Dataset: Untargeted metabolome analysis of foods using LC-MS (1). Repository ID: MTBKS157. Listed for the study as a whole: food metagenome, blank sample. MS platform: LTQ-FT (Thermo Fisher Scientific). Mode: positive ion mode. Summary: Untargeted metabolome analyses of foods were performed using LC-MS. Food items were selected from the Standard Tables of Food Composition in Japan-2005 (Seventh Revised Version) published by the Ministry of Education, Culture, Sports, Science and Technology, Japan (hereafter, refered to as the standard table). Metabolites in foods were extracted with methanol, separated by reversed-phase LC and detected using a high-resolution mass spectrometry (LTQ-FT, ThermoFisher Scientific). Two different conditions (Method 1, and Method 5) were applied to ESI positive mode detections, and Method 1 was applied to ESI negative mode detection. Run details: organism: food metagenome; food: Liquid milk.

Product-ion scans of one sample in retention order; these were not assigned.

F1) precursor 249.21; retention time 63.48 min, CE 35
100.9792 29
116.8555 80
134.9987 24
158.9501 34
172.8981 999
175.0300 127
188.9023 15
191.1147 18
193.1824 66
200.8540 25
208.2324 32
220.9554 47
231.0282 97
237.2640 20

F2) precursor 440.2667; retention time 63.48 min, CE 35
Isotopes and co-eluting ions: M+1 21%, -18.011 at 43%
131.0334 201
184.9388 326
281.1335 320
295.2131 416
309.3666 251
353.1832 732
367.9170 300
382.7360 216
386.4647 435
394.1482 332
404.2313 333
412.8251 281
421.8944 999
422.7134 631

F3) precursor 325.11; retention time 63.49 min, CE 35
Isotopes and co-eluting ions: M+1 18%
212.1953 38
213.0792 15
225.1055 10
259.0488 13
265.3159 13
268.1352 999
269.1792 646
270.8279 19
281.2090 14
289.0452 61
307.1559 159

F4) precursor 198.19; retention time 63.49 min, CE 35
66.9057 191
82.8843 831
85.9471 170
92.9959 340
94.9208 370
96.9061 999
100.0912 300
106.9245 873
114.1102 260
121.1047 422
125.1011 307
128.0453 181
163.1058 194
180.1491 276

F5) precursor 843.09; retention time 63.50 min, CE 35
358.0198 523
788.1570 155
798.9876 999
806.9273 524
820.1243 288

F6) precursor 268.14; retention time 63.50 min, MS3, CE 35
212.0322 999
252.2251 97

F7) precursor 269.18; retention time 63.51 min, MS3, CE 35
119.9417 32
167.0810 21
184.7946 24
185.4306 14
212.0589 430
213.1530 999
253.2391 68

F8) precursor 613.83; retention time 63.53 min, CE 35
279.2119 219
313.9221 180
366.3477 150
413.2125 281
433.3414 264
436.2090 605
453.4099 133
498.5322 206
561.6182 167
578.1494 321
578.8532 999
595.5955 881

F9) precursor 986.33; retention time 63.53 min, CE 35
387.0358 84
495.3571 69
742.4653 93
754.0020 183
792.1637 62
806.9805 273
839.7327 244
848.4751 111
881.7678 162
884.2241 373
946.6842 252
956.1826 67
963.0747 289
969.6960 999

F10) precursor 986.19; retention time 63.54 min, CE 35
626.8915 53
713.5211 542
748.2941 305
786.9648 292
792.3943 206
902.2101 193
924.2302 999
968.3564 143

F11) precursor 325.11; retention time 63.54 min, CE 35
212.1015 23
268.1630 999
269.2782 630
279.0840 12
289.0165 33
307.2599 135
308.3114 11

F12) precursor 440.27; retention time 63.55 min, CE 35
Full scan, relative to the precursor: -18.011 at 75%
130.0615 583
217.2652 695
245.1558 292
262.9402 220
361.2934 693
366.0983 382
367.0232 321
397.0768 314
399.2124 401
401.9636 358
404.4935 456
422.1943 999
422.9560 692

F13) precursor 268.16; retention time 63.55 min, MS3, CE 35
121.0857 12
130.0053 12
166.0710 11
184.0845 11
212.0866 999
224.0308 14
252.0459 66

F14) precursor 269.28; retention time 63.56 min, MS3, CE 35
120.7931 11
167.0554 11
212.1103 247
213.1627 999
242.1812 36
253.4673 26

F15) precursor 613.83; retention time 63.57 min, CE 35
280.9908 164
295.1418 272
308.8401 377
392.7347 241
409.1472 485
441.4684 293
508.1797 299
517.0452 217
553.2186 999
559.1033 330
567.0721 436
576.5995 197
594.7765 320
595.9109 411

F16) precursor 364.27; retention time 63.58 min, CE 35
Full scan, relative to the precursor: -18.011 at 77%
172.9358 79
202.8837 86
218.8313 179
274.1582 172
305.2071 422
307.3646 116
311.2730 118
315.2435 103
318.7585 102
327.6978 82
329.3188 164
332.8791 105
346.2696 380
347.2346 999

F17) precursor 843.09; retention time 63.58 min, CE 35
483.2672 137
581.2039 402
613.0610 198
623.2026 411
797.2891 804
804.3251 999
828.8546 584

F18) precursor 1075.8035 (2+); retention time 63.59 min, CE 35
901.0286 41
1861.0155 70
1868.7581 109
1876.5701 43
1948.8049 85
1949.7426 69
1955.8865 42
1957.3728 264
1958.2150 54
1973.1227 40
1976.7111 78
1984.5341 41
1993.1603 40
1998.9088 999

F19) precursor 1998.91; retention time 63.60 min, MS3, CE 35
1897.9680 851
1934.9216 196
1944.9011 157
1953.4177 248
1957.9854 120
1964.1619 251
1966.2100 136
1972.5676 999
1974.6877 166
1978.9202 118
1980.7429 359
1992.3291 196
1995.7410 175
1996.6167 206

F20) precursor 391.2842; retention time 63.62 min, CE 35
125.0486 474
148.8777 458
149.9093 679
161.1640 293
164.9805 135
167.9822 422
245.2633 99
249.1799 225
279.9625 999
307.1873 115
308.3230 305
325.1425 263
343.1600 760
374.7091 122

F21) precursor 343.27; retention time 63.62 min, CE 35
112.8948 15
150.9251 24
169.0965 14
187.2052 14
196.9214 11
210.8603 14
239.2404 10
282.2801 11
283.0431 10
297.2378 14
307.2763 42
325.2321 999

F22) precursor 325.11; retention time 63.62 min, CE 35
163.0010 55
170.9830 16
183.8202 22
206.1729 18
212.0700 78
267.1465 38
268.1123 999
269.1297 975
277.7529 38
279.1414 27
289.0050 206
297.2595 20
307.2360 129

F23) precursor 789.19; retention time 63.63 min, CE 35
231.8367 97
325.7487 208
352.9286 78
354.2762 98
555.9855 111
668.8151 230
684.1878 36
694.9133 54
697.7203 50
729.8154 999
735.2335 138
741.9350 73
770.7725 68

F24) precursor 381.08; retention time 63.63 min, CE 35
210.9910 100
242.2024 73
309.3740 80
332.0683 66
345.2152 999
352.4158 576
361.9494 266
363.3718 770

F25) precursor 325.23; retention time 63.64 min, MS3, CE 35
123.0504 95
150.9989 77
157.0625 151
165.1801 313
171.0875 93
173.0689 78
183.1461 155
184.8937 178
211.2878 100
215.2483 160
246.8477 156
279.1222 177
283.2042 84
307.3817 999

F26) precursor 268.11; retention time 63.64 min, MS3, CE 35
182.9814 27
212.0847 999
224.9632 24
251.9802 67

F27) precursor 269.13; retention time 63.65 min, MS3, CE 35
197.4096 12
212.1252 305
213.1474 999
239.2994 26
253.2647 22

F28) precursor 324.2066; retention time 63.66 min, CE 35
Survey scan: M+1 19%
212.0400 11
268.1792 999
306.2258 20

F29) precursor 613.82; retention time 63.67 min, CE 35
248.8904 270
433.1448 217
455.0710 273
502.3284 105
537.5740 201
541.0296 129
558.5413 207
566.8019 181
582.1940 157
595.4080 999
596.3390 666
597.6589 112
599.7917 138
604.6408 539

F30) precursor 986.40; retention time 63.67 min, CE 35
581.5295 999
677.4742 579
731.2521 460
742.9944 486
857.6565 529
859.7170 730
864.4109 308
884.5858 907
893.0370 603
893.8817 302
900.5332 523
959.7412 308
965.6223 643
969.6907 859
